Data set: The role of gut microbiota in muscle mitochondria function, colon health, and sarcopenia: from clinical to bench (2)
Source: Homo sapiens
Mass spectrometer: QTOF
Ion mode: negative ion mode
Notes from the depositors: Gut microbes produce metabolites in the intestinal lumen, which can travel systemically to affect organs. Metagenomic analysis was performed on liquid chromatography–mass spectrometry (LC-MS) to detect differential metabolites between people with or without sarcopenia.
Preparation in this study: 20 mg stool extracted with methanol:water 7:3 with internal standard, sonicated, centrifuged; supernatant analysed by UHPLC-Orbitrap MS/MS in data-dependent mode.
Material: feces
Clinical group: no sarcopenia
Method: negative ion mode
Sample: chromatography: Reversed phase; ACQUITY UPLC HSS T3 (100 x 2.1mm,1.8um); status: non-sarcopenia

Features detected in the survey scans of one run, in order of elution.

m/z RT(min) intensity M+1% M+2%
145.862 1.56 4.8e2 - -
189.041 1.56 3.3e2 - -
119.037 1.56 3.1e2 - -
284.088 1.57 3.2e2 - -
283.068 1.58 2.6e2 - -
307.930 1.58 5.1e2 - -
182.046 1.58 4.7e2 - -
94.031 1.59 3.2e2 - -
181.037 1.60 4.3e2 - -
185.056 1.60 4.0e2 - -
198.078 1.60 2.8e2 - -
188.093 1.61 7.0e2 - -
210.900 1.61 4.8e2 - -
195.933 1.62 4.4e2 - -
269.067 1.62 2.8e2 - -
158.847 1.63 4.3e2 - -
384.934 1.63 3.6e2 - -
225.929 1.63 7.9e2 - -
253.083 1.63 6.2e2 - -
289.050 1.63 5.3e2 - -
151.887 1.63 2.6e2 - -
201.024 1.64 6.2e2 - -
201.889 1.65 6.0e2 - -
170.884 1.65 5.6e2 - -
184.884 1.65 3.9e2 - -
121.923 1.65 3.1e2 - -
189.957 1.66 1.3e3 - -
223.847 1.66 5.7e2 - -
198.907 1.66 2.4e2 - -
177.845 1.67 6.5e2 - -
203.886 1.67 4.2e2 - -
224.827 1.68 5.3e2 - -
167.908 1.68 2.7e2 - -
176.837 1.68 9.8e2 - -
222.952 1.68 4.8e2 - -
213.077 1.68 2.9e2 - -
130.943 1.69 4.1e2 - -
193.816 1.69 3.0e2 - -
178.834 1.70 9.5e2 - -
387.140 1.71 5.1e2 - -
134.047 1.71 5.1e2 - -
101.025 1.71 3.6e2 - -
291.877 1.72 1.2e3 - -
333.028 1.72 7.6e2 - -
250.984 1.72 4.3e2 - -
231.977 1.72 3.6e2 - -
165.020 1.72 3.3e2 - -
293.873 1.73 1.0e3 - -
257.897 1.73 8.5e2 - -
113.025 1.73 8.3e2 - -
69.035 1.73 5.1e2 - -
289.092 1.73 4.1e2 - -
277.896 1.73 1.0e3 - -
325.069 1.73 6.4e2 - -
206.951 1.73 3.4e2 - -
153.017 1.73 3.3e2 - -
99.045 1.74 4.9e2 - -
305.086 1.74 4.3e2 - -
288.030 1.74 4.2e2 - -
265.964 1.74 4.0e2 - -
259.963 1.74 3.9e2 - -
268.940 1.74 3.8e2 - -
237.005 1.74 3.4e2 - -
279.894 1.75 9.6e2 - -
161.046 1.75 5.8e2 - -
183.879 1.75 4.5e2 - -
290.009 1.76 5.4e2 - -
232.975 1.76 3.4e2 - -
139.889 1.76 3.2e2 - -
199.059 1.77 5.1e2 - -
267.935 1.77 4.8e2 - -
239.057 1.77 3.1e2 - -
279.107 1.77 4.0e2 - -
121.030 1.77 3.2e2 - -
303.017 1.79 3.0e2 - -
202.072 1.80 6.6e2 - -
218.997 1.80 3.5e2 - -
303.913 1.81 3.8e2 - -
384.934 1.81 3.6e2 - -
89.025 1.81 3.4e2 - -
213.076 1.82 8.1e2 - -
284.021 1.82 5.6e2 - -
103.056 1.82 3.3e2 - -
305.910 1.82 3.0e2 - -
103.921 1.83 8.7e2 - -
222.830 1.85 6.1e2 - -
175.025 1.85 2.7e2 - -
175.061 1.86 9.7e2 - -
192.959 1.86 3.0e2 - -
184.883 1.86 2.8e2 - -
277.059 1.87 7.2e2 - -
487.120 1.87 5.1e2 - -
99.045 1.87 5.0e2 - -
514.139 1.87 4.3e2 - -
225.086 1.87 3.9e2 - -
99.927 1.87 2.8e2 - -
241.083 1.87 1.1e3 - -
241.920 1.87 1.0e3 - -
388.154 1.87 6.0e2 - -
365.947 1.87 3.4e2 - -
173.081 1.88 7.4e2 - -
165.019 1.88 3.4e2 - -
232.975 1.88 3.4e2 - -
955.968 1.88 2.5e2 - -
289.091 1.89 3.1e2 - -
201.124 1.90 4.7e2 - -
94.031 1.90 3.2e2 - -
240.051 1.91 1.1e3 - -
114.056 1.91 1.0e3 - -
124.041 1.91 7.5e2 - -
211.025 1.91 5.0e2 - -
227.903 1.91 4.1e2 - -
147.067 1.91 4.1e2 - -
161.082 1.92 5.8e2 - -
214.880 1.92 4.0e2 - -
158.847 1.92 3.3e2 - -
167.035 1.92 6.7e2 - -
347.080 1.92 5.1e2 - -
243.897 1.92 4.8e2 - -
245.896 1.92 2.7e2 - -
223.844 1.93 4.0e2 - -
167.072 1.93 4.0e2 - -
119.037 1.93 2.8e2 - -
222.023 1.94 5.0e2 - -
341.087 1.94 3.9e2 - -
357.076 1.95 7.9e2 - -
201.889 1.95 5.1e2 - -
231.033 1.95 4.2e2 - -
203.886 1.95 4.1e2 - -
312.083 1.95 3.7e2 - -
305.020 1.96 3.0e2 - -
282.109 1.97 7.7e2 - -
358.977 1.97 3.5e2 - -
141.017 1.97 3.4e2 - -
197.903 1.97 3.3e2 - -
183.066 1.97 4.8e2 - -
90.987 1.97 2.8e2 - -
185.082 1.99 6.5e2 - -
295.096 1.99 3.9e2 - -
349.032 2.00 1.1e3 - -
144.045 2.00 4.1e2 - -
97.961 2.00 3.9e2 - -
489.109 2.00 3.5e2 - -
351.031 2.01 4.1e2 - -
159.066 2.02 1.2e3 - -
376.052 2.02 6.3e2 - -
291.877 2.02 8.3e2 - -
257.897 2.02 7.4e2 - -
255.899 2.03 1.3e3 - -
113.025 2.03 8.3e2 - -
293.873 2.03 7.3e2 - -
197.046 2.03 6.0e2 - -
514.140 2.03 5.1e2 - -
158.082 2.03 4.2e2 - -
198.041 2.03 4.1e2 - -
250.984 2.03 3.5e2 - -
295.870 2.03 2.9e2 - -
449.128 2.03 2.9e2 - -
487.121 2.04 4.7e2 - -
428.941 2.05 3.9e2 - -
259.129 2.05 3.3e2 - -
251.057 2.05 3.2e2 - -
333.076 2.06 6.1e2 - -
426.945 2.06 4.1e2 - -
100.040 2.06 3.7e2 - -
227.002 2.06 3.6e2 - -
187.061 2.06 3.5e2 - -
302.080 2.07 5.0e2 - -
981.015 2.07 3.7e2 - -
161.083 2.07 4.3e2 - -
681.165 2.08 4.1e2 - -
195.933 2.09 3.5e2 - -
124.891 2.10 4.2e2 - -
89.025 2.10 3.0e2 - -
331.085 2.11 6.3e2 - -
130.944 2.11 3.6e2 - -
203.887 2.11 3.1e2 - -
245.895 2.11 3.0e2 - -
122.894 2.12 1.3e3 - -
229.017 2.12 6.3e2 - -
168.887 2.13 9.8e2 - -
166.865 2.13 2.8e2 - -
203.833 2.13 2.8e2 - -
193.054 2.14 6.3e2 - -
631.162 2.14 3.8e2 - -
285.054 2.14 3.2e2 - -
269.067 2.15 8.3e2 - -
227.904 2.15 2.9e2 - -
203.055 2.15 2.7e2 - -
97.961 2.16 3.7e2 - -
197.904 2.16 3.1e2 - -
186.856 2.16 2.8e2 - -
120.997 2.17 5.4e2 - -
213.040 2.17 4.2e2 - -
167.036 2.17 2.9e2 - -
215.038 2.18 1.3e3 - -
229.155 2.18 8.2e2 - -
433.134 2.18 5.7e2 - -
167.045 2.18 4.2e2 - -
471.110 2.18 3.6e2 - -
496.130 2.19 1.0e3 32 -
493.155 2.19 9.5e2 - -
236.056 2.19 8.2e2 - -
469.110 2.19 8.0e2 - -
216.088 2.19 4.4e2 - -
198.078 2.21 4.9e2 - -
189.858 2.22 5.1e2 - -
189.076 2.22 4.1e2 - -
165.020 2.22 4.1e2 - -
94.030 2.22 3.6e2 - -
595.186 2.22 2.9e2 - -
187.861 2.22 7.4e2 - -
187.061 2.22 6.9e2 - -
121.029 2.22 6.2e2 - -
223.844 2.22 4.6e2 - -
142.033 2.23 7.8e2 - -
679.149 2.23 3.5e2 - -
186.023 2.24 5.3e2 - -
658.181 2.24 3.0e2 - -
199.062 2.25 6.2e2 - -
162.056 2.27 7.4e2 - -
159.032 2.27 4.8e2 - -
251.030 2.27 3.5e2 - -
223.063 2.27 4.7e2 - -
157.863 2.27 3.4e2 - -
494.158 2.27 2.4e2 - -
178.051 2.28 1.0e3 - -
285.946 2.28 4.0e2 - -
471.106 2.29 4.0e2 - -
329.081 2.29 3.3e2 - -
184.885 2.29 3.1e2 - -
264.098 2.30 5.4e2 - -
124.041 2.30 4.1e2 - -
277.085 2.31 6.1e2 - -
365.972 2.31 3.7e2 - -
184.062 2.31 1.0e3 - -
232.975 2.31 6.3e2 - -
243.896 2.31 4.1e2 - -
203.887 2.31 2.5e2 - -
211.047 2.32 8.6e2 - -
180.029 2.32 7.8e2 - -
137.025 2.32 4.4e2 - -
158.847 2.32 3.7e2 - -
393.892 2.32 2.7e2 - -
115.040 2.33 3.8e2 - -
498.144 2.33 3.1e2 - -
317.102 2.34 5.1e2 - -
233.102 2.34 3.9e2 - -
253.118 2.35 6.3e2 - -
265.155 2.35 6.2e2 - -
197.903 2.35 2.9e2 - -
494.115 2.35 2.6e2 - -
187.098 2.36 3.3e2 - -
340.059 2.37 3.0e2 - -
130.943 2.37 2.9e2 - -
983.991 2.37 2.5e2 - -
345.112 2.38 1.3e3 - -
185.082 2.38 2.7e2 - -
210.900 2.39 3.3e2 - -
835.191 2.39 2.8e2 - -
117.056 2.40 6.6e2 - -
101.061 2.41 6.7e2 - -
97.961 2.41 3.3e2 - -
153.019 2.41 7.4e2 - -
83.051 2.41 5.8e2 - -
109.030 2.41 5.4e2 - -
255.936 2.41 4.9e2 - -
277.884 2.41 3.5e2 - -
257.932 2.41 3.2e2 - -
287.056 2.42 5.4e2 - -
255.051 2.42 5.2e2 - -
200.030 2.43 9.6e2 - -
167.035 2.43 6.1e2 - -
189.077 2.44 9.6e2 - -
183.066 2.44 4.2e2 - -
201.076 2.44 3.7e2 - -
495.113 2.44 3.5e2 - -
429.907 2.45 3.9e2 - -
211.061 2.45 3.0e2 - -
269.067 2.46 9.1e2 - -
181.052 2.46 6.6e2 - -
379.093 2.46 4.1e2 - -
343.112 2.47 8.9e2 - -
158.082 2.47 5.5e2 - -
300.110 2.47 4.0e2 - -
203.832 2.47 3.2e2 - -
498.145 2.48 7.5e2 - -
450.144 2.48 4.3e2 - -
471.123 2.49 6.8e2 - -
261.007 2.49 6.3e2 - -
99.045 2.49 6.0e2 - -
187.098 2.50 5.8e2 - -
283.264 2.50 2.7e2 - -
378.119 2.51 5.7e2 - -
319.158 2.51 3.0e2 - -
622.194 2.51 6.3e2 - -
184.885 2.51 3.9e2 - -
158.846 2.52 3.3e2 - -
207.069 2.53 5.4e2 - -
983.990 2.53 3.0e2 - -
188.036 2.54 5.4e2 - -
190.054 2.54 5.0e2 - -
144.045 2.55 9.7e2 - -
165.020 2.55 4.9e2 - -
325.861 2.55 4.8e2 - -
327.859 2.55 4.3e2 - -
93.035 2.55 2.7e2 - -
291.900 2.56 7.3e2 - -
293.896 2.56 4.1e2 - -
210.901 2.56 3.6e2 - -
301.213 2.56 3.5e2 - -
291.988 2.56 3.2e2 - -
225.076 2.57 5.2e2 - -
227.056 2.57 3.2e2 - -
151.040 2.58 3.4e2 - -
324.023 2.59 7.0e2 - -
443.125 2.59 6.5e2 - -
101.025 2.59 3.2e2 - -
189.077 2.60 5.3e2 - -
365.134 2.60 4.8e2 - -
130.944 2.60 3.4e2 - -
195.069 2.61 8.6e2 - -
209.068 2.61 7.6e2 - -
673.137 2.61 4.1e2 - -
186.856 2.61 2.6e2 - -
521.201 2.61 6.7e2 - -
236.056 2.61 2.8e2 - -
283.263 2.61 2.7e2 - -
192.958 2.63 5.1e2 - -
220.846 2.64 3.1e2 - -
158.847 2.65 3.5e2 - -
214.880 2.66 3.5e2 - -
267.091 2.67 1.3e3 - -
195.933 2.67 4.4e2 - -
124.891 2.67 3.8e2 - -
243.897 2.68 4.5e2 - -
257.139 2.69 1.1e3 - -
319.925 2.70 3.3e2 - -
203.093 2.71 5.4e2 - -
331.118 2.71 4.3e2 - -
415.116 2.71 3.4e2 - -
99.926 2.71 2.8e2 - -
165.056 2.72 3.0e2 - -
379.138 2.72 2.8e2 - -
630.255 2.73 3.3e2 - -
316.150 2.74 4.8e2 - -
473.110 2.74 4.7e2 - -
141.017 2.74 3.1e2 - -
276.099 2.75 5.2e2 - -
196.061 2.76 1.3e3 - -
264.087 2.77 1.1e3 - -
195.139 2.77 6.7e2 - -
327.083 2.77 4.7e2 - -
135.046 2.78 1.1e3 - -
266.028 2.78 5.4e2 - -
299.149 2.78 5.2e2 - -
263.053 2.78 4.3e2 - -
188.986 2.78 4.3e2 - -
243.172 2.78 3.7e2 - -
151.040 2.79 9.7e2 - -
385.090 2.79 7.9e2 - -
203.032 2.79 6.5e2 - -
368.910 2.79 5.7e2 - -
361.092 2.79 5.6e2 - -
239.009 2.79 5.4e2 - -
487.973 2.79 5.0e2 - -
161.081 2.79 4.6e2 - -
119.051 2.79 4.4e2 - -
365.936 2.79 4.2e2 - -
370.908 2.79 3.5e2 - -
185.083 2.79 3.5e2 - -
195.768 2.79 3.0e2 - -
301.000 2.80 7.1e2 - -
401.903 2.80 5.5e2 - -
285.040 2.80 5.3e2 - -
433.113 2.81 5.4e2 - -
165.020 2.81 5.2e2 - -
223.064 2.82 8.9e2 - -
199.098 2.82 5.1e2 - -
145.051 2.83 1.0e3 - -
121.029 2.83 8.0e2 - -
287.056 2.83 4.4e2 - -
241.050 2.83 3.5e2 - -
289.070 2.83 3.3e2 - -
101.061 2.84 4.2e2 - -
138.056 2.85 6.4e2 - -
323.077 2.85 6.9e2 - -
253.108 2.85 5.5e2 - -
187.098 2.86 4.1e2 - -
201.888 2.87 4.4e2 - -
358.198 2.87 3.2e2 - -
291.988 2.87 2.7e2 - -
145.862 2.88 3.6e2 - -
349.129 2.89 8.0e2 - -
317.102 2.89 4.1e2 - -
315.087 2.89 3.1e2 - -
345.148 2.90 1.3e3 - -
473.109 2.90 3.7e2 - -
363.941 2.90 2.7e2 - -
215.083 2.93 6.7e2 - -
